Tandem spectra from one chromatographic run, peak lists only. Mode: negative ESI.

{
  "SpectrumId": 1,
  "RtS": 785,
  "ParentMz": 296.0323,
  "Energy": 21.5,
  "mass_to_charge": [197.0488, 197.8894, 219.2451, 219.2635, 296.0321],
  "RelativeIntensity": [4, 4, 4, 7, 100]
}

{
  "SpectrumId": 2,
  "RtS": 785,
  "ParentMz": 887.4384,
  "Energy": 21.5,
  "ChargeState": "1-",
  "mass_to_charge": [156.1451, 157.9913, 163.0325, 196.0379, 214.0482, 251.9583, 270.9664, 476.2802, 533.1958, 535.2124, 551.1967, 553.2219, 579.2028, 795.4308],
  "RelativeIntensity": [6, 7, 83, 13, 7, 7, 14, 10, 15, 31, 7, 8, 100, 44]
}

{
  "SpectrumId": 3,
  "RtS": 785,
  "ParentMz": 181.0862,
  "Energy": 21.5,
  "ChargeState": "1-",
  "mass_to_charge": [136.9821, 137.0594, 139.0750, 150.0012, 181.0860],
  "RelativeIntensity": [35, 39, 24, 29, 100]
}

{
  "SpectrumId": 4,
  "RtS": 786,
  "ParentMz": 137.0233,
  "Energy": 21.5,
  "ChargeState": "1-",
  "mass_to_charge": [51.5703, 53.5844, 70.6311, 70.6354, 93.0332, 110.8253, 113.4937, 137.0234],
  "RelativeIntensity": [9, 9, 36, 28, 91, 9, 11, 100]
}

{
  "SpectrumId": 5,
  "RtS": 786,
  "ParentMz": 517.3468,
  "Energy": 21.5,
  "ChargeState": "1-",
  "mass_to_charge": [52.9022, 85.0609, 103.0781, 162.1365, 196.0637, 396.7766, 471.3425, 479.0396],
  "RelativeIntensity": [13, 12, 13, 13, 14, 14, 100, 15]
}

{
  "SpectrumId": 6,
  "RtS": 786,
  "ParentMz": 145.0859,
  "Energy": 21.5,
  "mass_to_charge": [83.0488, 99.0802, 99.9244, 100.9323, 101.0594, 101.9320, 115.9194, 116.9197, 116.9272, 145.0860],
  "RelativeIntensity": [18, 8, 5, 42, 18, 4, 100, 10, 3, 14]
}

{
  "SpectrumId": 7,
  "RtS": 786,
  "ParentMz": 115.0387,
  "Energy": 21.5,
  "mass_to_charge": [68.9942, 69.0251, 71.0485, 80.8975, 97.9299, 99.9243, 115.0385],
  "RelativeIntensity": [32, 6, 6, 6, 15, 100, 10]
}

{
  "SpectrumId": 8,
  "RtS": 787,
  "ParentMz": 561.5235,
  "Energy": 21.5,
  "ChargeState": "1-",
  "mass_to_charge": [107.1439, 272.2961, 489.2234, 515.5172, 521.4471],
  "RelativeIntensity": [14, 15, 16, 100, 15]
}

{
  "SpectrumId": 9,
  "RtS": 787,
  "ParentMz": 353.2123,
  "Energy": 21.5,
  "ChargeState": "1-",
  "mass_to_charge": [116.0613, 179.9979, 187.1175, 353.2122],
  "RelativeIntensity": [3, 4, 4, 100]
}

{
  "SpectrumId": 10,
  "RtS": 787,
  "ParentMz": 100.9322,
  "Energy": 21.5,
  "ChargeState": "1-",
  "mass_to_charge": [99.9244, 100.9246, 100.9322, 101.0226],
  "RelativeIntensity": [34, 28, 100, 2]
}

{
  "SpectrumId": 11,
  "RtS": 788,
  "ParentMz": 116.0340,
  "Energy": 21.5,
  "mass_to_charge": [73.0279, 98.0234, 99.9243, 100.9247, 116.0338],
  "RelativeIntensity": [8, 8, 100, 4, 5]
}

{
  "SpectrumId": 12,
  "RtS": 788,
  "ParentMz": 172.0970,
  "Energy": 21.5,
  "mass_to_charge": [70.2565, 70.2608, 70.7037, 71.5315, 85.1333, 88.7860, 97.2661, 111.0802, 168.4204, 172.0968],
  "RelativeIntensity": [44, 15, 6, 7, 6, 6, 8, 100, 7, 96]
}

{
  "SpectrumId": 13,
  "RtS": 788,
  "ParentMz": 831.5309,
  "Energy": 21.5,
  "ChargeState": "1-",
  "mass_to_charge": [163.0328, 207.1506, 207.2008, 332.7106, 546.4334, 831.5314],
  "RelativeIntensity": [3, 2, 2, 2, 2, 100]
}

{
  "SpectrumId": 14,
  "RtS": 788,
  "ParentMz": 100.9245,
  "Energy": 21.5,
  "mass_to_charge": [57.0330, 100.9246],
  "RelativeIntensity": [5, 100]
}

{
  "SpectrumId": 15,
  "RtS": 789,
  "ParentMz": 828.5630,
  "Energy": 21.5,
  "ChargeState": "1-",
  "mass_to_charge": [92.0654, 112.9845, 152.9945, 241.0115, 241.2168, 279.2339, 280.2357, 288.2933, 377.2098, 424.2869, 539.2617, 661.0171, 768.5463, 828.5626],
  "RelativeIntensity": [6, 1, 1, 5, 2, 2, 1, 3, 4, 1, 4, 1, 2, 100]
}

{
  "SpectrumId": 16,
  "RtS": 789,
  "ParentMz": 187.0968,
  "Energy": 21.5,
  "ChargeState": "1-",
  "mass_to_charge": [59.0123, 68.9742, 97.0645, 125.0959, 126.0993, 143.0701, 143.1072, 143.8980, 158.8922, 159.8923, 169.0851, 187.0970],
  "RelativeIntensity": [2, 1, 1, 50, 2, 1, 2, 4, 4, 5, 2, 100]
}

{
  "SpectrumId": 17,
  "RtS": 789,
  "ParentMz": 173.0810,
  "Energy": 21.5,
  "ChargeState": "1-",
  "mass_to_charge": [59.0125, 99.9245, 111.0802, 115.9196, 116.9275, 120.1215, 127.1117, 129.0544, 129.0908, 155.0706, 173.0810],
  "RelativeIntensity": [4, 2, 59, 4, 4, 2, 3, 4, 4, 3, 100]
}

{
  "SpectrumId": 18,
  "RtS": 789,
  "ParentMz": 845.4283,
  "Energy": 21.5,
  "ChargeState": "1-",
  "mass_to_charge": [93.9394, 163.0328, 172.9542, 219.0855, 219.1044, 236.9255, 417.8384, 628.9085, 718.3657, 754.3876, 797.3853, 809.4000, 827.4219, 845.4254],
  "RelativeIntensity": [6, 2, 3, 2, 2, 2, 1, 1, 1, 5, 2, 5, 13, 100]
}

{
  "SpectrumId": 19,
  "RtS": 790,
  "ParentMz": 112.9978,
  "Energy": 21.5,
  "mass_to_charge": [68.9943],
  "RelativeIntensity": [100]
}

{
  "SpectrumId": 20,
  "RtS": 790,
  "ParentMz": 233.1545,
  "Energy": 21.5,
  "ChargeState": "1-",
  "mass_to_charge": [70.8914, 83.0488, 97.0641, 159.0651, 233.1542],
  "RelativeIntensity": [4, 2, 1, 2, 100]
}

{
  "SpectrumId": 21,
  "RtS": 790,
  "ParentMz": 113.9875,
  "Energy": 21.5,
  "mass_to_charge": [68.9943, 69.9976, 97.9300, 113.9876],
  "RelativeIntensity": [100, 89, 15, 19]
}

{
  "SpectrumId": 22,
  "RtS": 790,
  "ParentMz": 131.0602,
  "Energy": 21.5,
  "mass_to_charge": [59.0128, 85.0645, 87.0436, 99.9246, 113.9247, 125.9457, 131.0603],
  "RelativeIntensity": [3, 8, 26, 4, 12, 2, 100]
}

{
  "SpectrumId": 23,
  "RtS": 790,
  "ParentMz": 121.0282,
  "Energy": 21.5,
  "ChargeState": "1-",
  "mass_to_charge": [50.5464, 57.2797, 60.3986, 70.8694, 70.8736, 86.0548, 87.2198, 87.3100, 94.0282, 121.0282],
  "RelativeIntensity": [3, 3, 3, 10, 8, 3, 4, 3, 7, 100]
}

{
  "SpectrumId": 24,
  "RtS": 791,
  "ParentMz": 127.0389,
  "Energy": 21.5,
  "mass_to_charge": [71.0467, 83.0487, 94.0879, 112.0061],
  "RelativeIntensity": [60, 100, 52, 49]
}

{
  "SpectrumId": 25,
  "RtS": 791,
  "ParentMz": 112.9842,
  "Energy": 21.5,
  "mass_to_charge": [68.9943, 112.9843],
  "RelativeIntensity": [100, 9]
}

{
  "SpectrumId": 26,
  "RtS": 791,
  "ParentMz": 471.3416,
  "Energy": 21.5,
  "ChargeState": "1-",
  "mass_to_charge": [147.0551, 162.0258, 163.0326, 378.8781, 443.3474, 471.3415],
  "RelativeIntensity": [4, 2, 23, 1, 11, 100]
}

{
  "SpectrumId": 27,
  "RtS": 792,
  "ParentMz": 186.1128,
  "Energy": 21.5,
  "mass_to_charge": [97.0640, 101.8906, 118.1077, 125.0959, 141.0914, 142.0945, 142.8966, 158.8919, 166.9093, 186.1128],
  "RelativeIntensity": [2, 2, 2, 63, 3, 2, 4, 6, 2, 100]
}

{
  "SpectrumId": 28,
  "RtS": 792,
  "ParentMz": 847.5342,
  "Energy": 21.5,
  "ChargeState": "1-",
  "mass_to_charge": [82.0527, 102.0001, 163.0327, 241.0112, 269.2505, 277.2165, 279.2344, 391.2256, 405.2432, 425.3370, 429.0867, 567.2986, 811.4233, 847.5396],
  "RelativeIntensity": [1, 1, 1, 4, 2, 1, 2, 1, 2, 1, 1, 3, 1, 100]
}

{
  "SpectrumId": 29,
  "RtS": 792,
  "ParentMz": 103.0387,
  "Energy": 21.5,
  "mass_to_charge": [57.0331, 59.0487, 103.0386],
  "RelativeIntensity": [100, 19, 34]
}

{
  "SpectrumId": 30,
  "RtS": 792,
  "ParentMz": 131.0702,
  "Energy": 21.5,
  "mass_to_charge": [56.8994, 85.0645, 87.0436, 91.1074, 99.9242, 113.9251, 131.0699],
  "RelativeIntensity": [11, 16, 100, 13, 22, 58, 60]
}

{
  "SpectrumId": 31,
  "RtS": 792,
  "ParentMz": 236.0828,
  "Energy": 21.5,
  "mass_to_charge": [91.9303, 100.0064, 102.0978, 174.0088, 176.0243, 178.0404, 236.0835],
  "RelativeIntensity": [23, 15, 16, 19, 89, 100, 28]
}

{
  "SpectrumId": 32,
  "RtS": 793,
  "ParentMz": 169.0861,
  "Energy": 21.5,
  "mass_to_charge": [71.0488, 97.0646, 125.0594, 125.0959, 126.0992, 169.0862],
  "RelativeIntensity": [11, 8, 7, 100, 6, 38]
}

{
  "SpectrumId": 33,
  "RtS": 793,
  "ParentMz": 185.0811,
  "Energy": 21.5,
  "mass_to_charge": [70.0432, 70.0474, 123.0800, 125.0959, 140.8987, 141.0908, 156.8936, 185.0810],
  "RelativeIntensity": [20, 47, 12, 32, 27, 100, 43, 71]
}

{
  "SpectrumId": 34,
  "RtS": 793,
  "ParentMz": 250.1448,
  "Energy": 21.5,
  "mass_to_charge": [123.9458, 142.1399, 183.1515, 250.1447],
  "RelativeIntensity": [2, 2, 3, 100]
}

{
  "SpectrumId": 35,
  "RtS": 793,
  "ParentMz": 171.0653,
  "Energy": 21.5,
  "mass_to_charge": [59.0121, 60.9267, 127.0752, 171.0650],
  "RelativeIntensity": [9, 7, 100, 45]
}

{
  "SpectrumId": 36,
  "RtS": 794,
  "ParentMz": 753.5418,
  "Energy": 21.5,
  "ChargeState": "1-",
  "mass_to_charge": [74.0582, 78.9577, 152.9948, 162.0253, 190.9177, 241.2177, 279.2351, 288.2917, 377.2096, 395.2189, 424.2839, 442.2924, 666.5096, 753.5402],
  "RelativeIntensity": [6, 4, 8, 5, 4, 14, 4, 15, 55, 14, 12, 5, 100, 35]
}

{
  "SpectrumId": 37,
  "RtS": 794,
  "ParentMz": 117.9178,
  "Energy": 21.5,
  "mass_to_charge": [99.9244, 100.9246, 101.9228, 117.9179],
  "RelativeIntensity": [100, 22, 4, 33]
}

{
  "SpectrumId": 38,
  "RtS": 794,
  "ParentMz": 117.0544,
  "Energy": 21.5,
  "mass_to_charge": [71.0487, 73.0280, 99.9244, 100.9247, 117.0544],
  "RelativeIntensity": [4, 21, 100, 11, 4]
}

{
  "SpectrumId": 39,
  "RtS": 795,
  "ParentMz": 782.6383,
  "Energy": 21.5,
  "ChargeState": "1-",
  "mass_to_charge": [722.6169],
  "RelativeIntensity": [100]
}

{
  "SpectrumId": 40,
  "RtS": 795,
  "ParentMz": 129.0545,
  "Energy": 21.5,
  "mass_to_charge": [57.0119, 70.9080, 76.8755, 85.0279, 86.9519, 99.9242, 101.0229, 129.0544],
  "RelativeIntensity": [18, 100, 19, 99, 19, 33, 45, 45]
}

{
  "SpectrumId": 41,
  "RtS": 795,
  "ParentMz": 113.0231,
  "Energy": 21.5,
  "mass_to_charge": [68.9943],
  "RelativeIntensity": [100]
}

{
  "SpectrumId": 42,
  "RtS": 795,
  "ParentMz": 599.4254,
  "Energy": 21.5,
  "mass_to_charge": [71.0641, 100.0365, 147.0548, 162.0251, 163.0324, 227.2009, 311.2779, 468.0830, 506.3581, 508.2527, 552.4959, 553.5031, 571.4308, 599.4260],
  "RelativeIntensity": [10, 2, 3, 2, 21, 3, 3, 2, 2, 2, 2, 80, 6, 100]
}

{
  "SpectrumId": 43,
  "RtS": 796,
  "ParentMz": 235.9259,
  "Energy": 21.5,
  "mass_to_charge": [91.9294, 143.0855, 174.0090, 176.0239, 178.0401],
  "RelativeIntensity": [14, 10, 18, 53, 100]
}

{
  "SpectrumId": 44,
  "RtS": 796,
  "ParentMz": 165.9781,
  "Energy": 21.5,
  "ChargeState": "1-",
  "mass_to_charge": [57.9745, 134.0058, 165.9781],
  "RelativeIntensity": [1, 1, 100]
}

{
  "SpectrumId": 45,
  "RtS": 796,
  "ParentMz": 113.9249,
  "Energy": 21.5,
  "mass_to_charge": [59.0486, 68.9943, 69.9976, 97.9299, 113.9249],
  "RelativeIntensity": [3, 98, 78, 14, 100]
}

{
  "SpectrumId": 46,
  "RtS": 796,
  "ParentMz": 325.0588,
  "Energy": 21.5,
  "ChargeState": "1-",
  "mass_to_charge": [50.9305, 52.9873, 76.9068, 132.9354, 136.9688, 145.9097, 162.0128, 162.0247, 163.0323, 305.3099, 325.0589],
  "RelativeIntensity": [2, 2, 3, 2, 2, 2, 4, 30, 14, 2, 100]
}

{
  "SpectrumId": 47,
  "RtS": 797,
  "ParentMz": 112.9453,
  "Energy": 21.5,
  "mass_to_charge": [68.9942],
  "RelativeIntensity": [100]
}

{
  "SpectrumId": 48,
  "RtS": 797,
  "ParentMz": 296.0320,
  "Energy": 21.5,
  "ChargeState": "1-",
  "mass_to_charge": [123.0799, 126.9058, 156.9223, 184.0650, 296.0324],
  "RelativeIntensity": [2, 3, 3, 3, 100]
}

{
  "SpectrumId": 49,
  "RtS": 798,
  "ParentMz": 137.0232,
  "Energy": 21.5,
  "mass_to_charge": [53.0137, 72.9345, 87.8924, 93.0331, 137.0233],
  "RelativeIntensity": [7, 8, 6, 100, 85]
}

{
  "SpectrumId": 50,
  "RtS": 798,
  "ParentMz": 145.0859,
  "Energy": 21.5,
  "mass_to_charge": [83.0488, 99.0802, 99.9244, 100.9322, 101.0595, 101.9322, 115.9194, 116.9195, 116.9273, 145.0858],
  "RelativeIntensity": [13, 7, 6, 37, 13, 4, 100, 12, 5, 9]
}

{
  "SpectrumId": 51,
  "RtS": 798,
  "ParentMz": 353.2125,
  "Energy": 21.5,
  "mass_to_charge": [165.0273, 205.0793, 218.9155, 353.2125],
  "RelativeIntensity": [3, 3, 3, 100]
}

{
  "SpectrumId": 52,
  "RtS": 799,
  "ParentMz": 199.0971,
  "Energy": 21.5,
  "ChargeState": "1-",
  "mass_to_charge": [65.9251, 96.9250, 110.9417, 137.0954, 152.9155, 155.1066, 156.8937, 199.0970],
  "RelativeIntensity": [14, 18, 49, 15, 16, 68, 48, 100]
}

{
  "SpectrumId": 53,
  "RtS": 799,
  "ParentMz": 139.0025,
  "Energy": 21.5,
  "mass_to_charge": [111.0076, 139.0026],
  "RelativeIntensity": [75, 100]
}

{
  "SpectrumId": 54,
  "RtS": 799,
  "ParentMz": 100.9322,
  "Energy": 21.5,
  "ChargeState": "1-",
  "mass_to_charge": [59.0559, 100.9322],
  "RelativeIntensity": [1, 100]
}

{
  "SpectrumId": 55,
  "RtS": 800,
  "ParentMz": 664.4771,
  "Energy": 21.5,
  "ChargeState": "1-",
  "mass_to_charge": [68.9942, 112.9842, 159.1974, 218.2775, 439.3614, 624.6666],
  "RelativeIntensity": [13, 100, 2, 2, 3, 2]
}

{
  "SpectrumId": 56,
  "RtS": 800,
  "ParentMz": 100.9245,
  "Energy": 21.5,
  "mass_to_charge": [57.0331, 64.0151, 100.9247],
  "RelativeIntensity": [4, 3, 100]
}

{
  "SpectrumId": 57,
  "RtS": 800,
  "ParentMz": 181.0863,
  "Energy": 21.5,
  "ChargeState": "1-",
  "mass_to_charge": [136.9821, 137.0592, 137.0956, 139.0753, 150.0008, 153.0904, 181.0860],
  "RelativeIntensity": [45, 24, 15, 27, 39, 12, 100]
}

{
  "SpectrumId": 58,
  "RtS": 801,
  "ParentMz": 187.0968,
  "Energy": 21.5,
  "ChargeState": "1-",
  "mass_to_charge": [70.8882, 75.0071, 125.0597, 125.0959, 126.0992, 141.1260, 142.8970, 143.0701, 143.1062, 143.8976, 158.8924, 159.8929, 169.0861, 187.0969],
  "RelativeIntensity": [5, 2, 2, 51, 3, 1, 3, 2, 2, 4, 7, 8, 2, 100]
}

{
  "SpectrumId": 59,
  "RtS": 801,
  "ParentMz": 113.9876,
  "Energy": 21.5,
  "mass_to_charge": [68.9943, 69.9976, 97.9297, 105.0983, 113.9876],
  "RelativeIntensity": [100, 77, 9, 3, 17]
}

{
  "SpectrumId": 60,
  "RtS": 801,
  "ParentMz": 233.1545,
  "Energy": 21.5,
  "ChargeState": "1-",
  "mass_to_charge": [57.9062, 67.9463, 83.0487, 108.0168, 158.9311, 159.0647, 163.0323, 188.9415, 233.1542],
  "RelativeIntensity": [1, 1, 1, 1, 1, 1, 1, 1, 100]
}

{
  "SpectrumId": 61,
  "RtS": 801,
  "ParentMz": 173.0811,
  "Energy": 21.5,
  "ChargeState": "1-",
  "mass_to_charge": [53.0345, 54.9396, 57.0330, 59.0123, 71.0124, 99.9244, 111.0801, 115.9194, 116.9271, 124.0043, 127.1114, 129.0545, 129.0907, 173.0811],
  "RelativeIntensity": [2, 2, 2, 5, 3, 7, 51, 5, 7, 2, 4, 3, 2, 100]
}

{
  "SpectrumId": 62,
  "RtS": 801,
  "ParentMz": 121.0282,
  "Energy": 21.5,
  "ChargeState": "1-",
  "mass_to_charge": [70.1844, 70.3448, 70.3493, 84.6320, 94.0282, 95.4897, 105.1090, 110.7284, 111.6028, 113.4866, 117.3045, 121.0282],
  "RelativeIntensity": [3, 11, 10, 3, 7, 3, 3, 3, 3, 3, 3, 100]
}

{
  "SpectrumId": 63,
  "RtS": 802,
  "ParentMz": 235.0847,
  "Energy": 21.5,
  "mass_to_charge": [52.9059, 55.9932, 66.9716, 84.9271, 90.9321, 134.9472, 145.0155, 146.9583, 164.1669],
  "RelativeIntensity": [34, 24, 30, 25, 72, 29, 100, 55, 34]
}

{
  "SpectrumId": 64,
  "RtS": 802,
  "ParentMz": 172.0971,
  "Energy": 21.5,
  "mass_to_charge": [62.0512, 109.0640, 111.0802, 119.0614, 129.0543, 172.0969],
  "RelativeIntensity": [6, 6, 100, 6, 8, 100]
}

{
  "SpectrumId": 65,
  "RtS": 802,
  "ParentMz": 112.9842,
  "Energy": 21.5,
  "mass_to_charge": [68.9942, 112.9842],
  "RelativeIntensity": [100, 10]
}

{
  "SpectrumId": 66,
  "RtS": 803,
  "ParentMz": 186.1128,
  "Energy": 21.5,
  "mass_to_charge": [66.0920, 125.0959, 142.1231, 142.8969, 158.8920, 186.1128],
  "RelativeIntensity": [2, 64, 2, 7, 10, 100]
}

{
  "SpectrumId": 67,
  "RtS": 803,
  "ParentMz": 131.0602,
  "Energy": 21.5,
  "mass_to_charge": [59.0119, 65.9294, 85.0645, 87.0436, 99.9243, 113.0225, 113.9248, 131.0604],
  "RelativeIntensity": [3, 3, 10, 23, 5, 3, 19, 100]
}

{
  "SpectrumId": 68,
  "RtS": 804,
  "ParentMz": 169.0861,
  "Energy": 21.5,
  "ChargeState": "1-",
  "mass_to_charge": [66.9473, 71.0486, 97.0642, 125.0593, 125.0958, 130.1111, 141.0911, 150.9490, 169.0859],
  "RelativeIntensity": [4, 8, 7, 13, 100, 5, 5, 5, 44]
}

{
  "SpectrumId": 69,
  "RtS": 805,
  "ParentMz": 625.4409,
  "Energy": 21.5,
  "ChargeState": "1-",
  "mass_to_charge": [132.9459, 146.8369, 147.0553, 163.0326, 195.2376, 196.1330, 393.2447, 597.4504, 625.4409],
  "RelativeIntensity": [1, 1, 2, 22, 1, 1, 2, 8, 100]
}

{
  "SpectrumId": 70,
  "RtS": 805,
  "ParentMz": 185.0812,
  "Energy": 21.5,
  "mass_to_charge": [70.0438, 70.0481, 91.9873, 97.0645, 123.0803, 125.0959, 140.8986, 141.0546, 141.0909, 156.8936, 185.0809],
  "RelativeIntensity": [26, 49, 8, 13, 12, 26, 55, 10, 100, 72, 82]
}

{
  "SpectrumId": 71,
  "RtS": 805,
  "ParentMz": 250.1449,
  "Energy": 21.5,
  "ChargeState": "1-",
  "mass_to_charge": [57.9741, 103.9188, 134.9861, 172.9817, 250.1447],
  "RelativeIntensity": [3, 3, 5, 2, 100]
}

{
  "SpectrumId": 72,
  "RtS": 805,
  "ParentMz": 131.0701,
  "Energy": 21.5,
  "mass_to_charge": [85.0645, 87.0437, 99.9244, 113.0232, 113.9251, 131.0701],
  "RelativeIntensity": [30, 100, 40, 14, 65, 59]
}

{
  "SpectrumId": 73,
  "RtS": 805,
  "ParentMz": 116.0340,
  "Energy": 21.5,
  "mass_to_charge": [73.0279, 97.9302, 98.0228, 99.9244, 116.0337],
  "RelativeIntensity": [6, 4, 4, 100, 4]
}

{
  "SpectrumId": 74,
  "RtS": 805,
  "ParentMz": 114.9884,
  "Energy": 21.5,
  "mass_to_charge": [68.9943, 71.0487, 97.9300, 99.9243],
  "RelativeIntensity": [42, 6, 13, 100]
}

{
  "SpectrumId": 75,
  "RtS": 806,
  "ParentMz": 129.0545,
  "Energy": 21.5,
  "mass_to_charge": [64.9860, 85.0281, 99.9242, 101.0231, 114.9333, 129.0542],
  "RelativeIntensity": [26, 100, 35, 51, 29, 70]
}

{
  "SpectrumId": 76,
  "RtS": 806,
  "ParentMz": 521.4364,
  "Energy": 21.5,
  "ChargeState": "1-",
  "mass_to_charge": [57.9385, 60.9446, 66.9618, 159.0860, 521.4365],
  "RelativeIntensity": [5, 3, 3, 3, 100]
}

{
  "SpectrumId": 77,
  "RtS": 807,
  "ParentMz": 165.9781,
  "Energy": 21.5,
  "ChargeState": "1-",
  "mass_to_charge": [134.0062, 165.9781],
  "RelativeIntensity": [1, 100]
}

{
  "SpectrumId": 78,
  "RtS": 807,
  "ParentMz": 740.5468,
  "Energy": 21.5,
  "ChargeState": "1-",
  "mass_to_charge": [152.9948, 241.2170, 277.2171, 279.2330, 280.2361, 281.2417, 288.2928, 377.2091, 451.2460, 469.2578, 740.5469],
  "RelativeIntensity": [6, 21, 2, 2, 2, 2, 59, 4, 2, 3, 100]
}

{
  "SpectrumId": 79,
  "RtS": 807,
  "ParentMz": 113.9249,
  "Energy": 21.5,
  "mass_to_charge": [68.9943, 69.9976, 70.0283, 97.9299, 113.9249],
  "RelativeIntensity": [94, 85, 3, 10, 100]
}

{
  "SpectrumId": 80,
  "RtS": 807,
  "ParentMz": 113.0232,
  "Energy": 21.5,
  "mass_to_charge": [68.9943],
  "RelativeIntensity": [100]
}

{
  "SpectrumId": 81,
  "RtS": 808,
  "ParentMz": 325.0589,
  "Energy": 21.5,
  "mass_to_charge": [162.0249, 163.0326, 195.8469, 285.2420, 325.0588],
  "RelativeIntensity": [30, 17, 2, 2, 100]
}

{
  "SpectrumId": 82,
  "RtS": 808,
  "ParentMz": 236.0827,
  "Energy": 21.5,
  "mass_to_charge": [91.9300, 103.9191, 131.1285, 145.9303, 149.0228, 174.0084, 176.0242, 178.0398, 231.0258, 236.0833],
  "RelativeIntensity": [23, 27, 10, 13, 10, 18, 68, 100, 11, 23]
}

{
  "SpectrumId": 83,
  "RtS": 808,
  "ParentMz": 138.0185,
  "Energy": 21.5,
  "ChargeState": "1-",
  "mass_to_charge": [94.0369, 108.0202, 111.0076, 121.1161, 138.0184],
  "RelativeIntensity": [4, 13, 4, 3, 100]
}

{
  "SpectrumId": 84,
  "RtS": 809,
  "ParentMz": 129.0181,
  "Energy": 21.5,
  "mass_to_charge": [85.0279, 86.0314, 99.9247, 101.0233, 129.0178],
  "RelativeIntensity": [84, 20, 27, 41, 100]
}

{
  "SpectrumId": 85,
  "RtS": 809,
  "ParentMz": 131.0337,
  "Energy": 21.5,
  "mass_to_charge": [85.0276, 85.0645, 87.0436, 99.9245, 113.9248, 131.0341],
  "RelativeIntensity": [9, 42, 95, 29, 100, 45]
}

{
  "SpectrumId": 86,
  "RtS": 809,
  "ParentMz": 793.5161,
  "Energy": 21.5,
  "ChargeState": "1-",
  "mass_to_charge": [180.0793, 219.1275, 285.1285, 509.5485, 548.4410, 793.5151],
  "RelativeIntensity": [1, 2, 1, 1, 1, 100]
}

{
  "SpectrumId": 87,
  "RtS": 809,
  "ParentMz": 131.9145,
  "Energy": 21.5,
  "mass_to_charge": [71.0462, 99.9243, 100.9322, 115.9194],
  "RelativeIntensity": [7, 7, 6, 100]
}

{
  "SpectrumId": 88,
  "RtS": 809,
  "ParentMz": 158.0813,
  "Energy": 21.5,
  "mass_to_charge": [100.9322, 115.9194, 116.9271],
  "RelativeIntensity": [38, 100, 3]
}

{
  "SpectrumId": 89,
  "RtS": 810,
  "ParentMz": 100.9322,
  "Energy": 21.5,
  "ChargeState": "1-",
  "mass_to_charge": [57.0331, 59.9400, 100.9322],
  "RelativeIntensity": [1, 1, 100]
}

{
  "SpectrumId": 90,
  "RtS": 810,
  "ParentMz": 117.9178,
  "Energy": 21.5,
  "mass_to_charge": [99.9244, 100.9245, 101.9227, 117.9178],
  "RelativeIntensity": [100, 14, 5, 38]
}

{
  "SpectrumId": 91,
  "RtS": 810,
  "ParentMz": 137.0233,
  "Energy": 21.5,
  "mass_to_charge": [93.0331, 108.0200, 108.8567, 137.0233],
  "RelativeIntensity": [93, 9, 7, 100]
}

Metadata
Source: Solanum lycopersicum
Acquired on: Thermo Q Exactive Plus Orbitrap
Method: C30 reversed phase, negative mode
Material: roots
Extract: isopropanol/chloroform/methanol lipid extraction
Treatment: control (no waterlogging)
Strain: Moneymaker
Sample: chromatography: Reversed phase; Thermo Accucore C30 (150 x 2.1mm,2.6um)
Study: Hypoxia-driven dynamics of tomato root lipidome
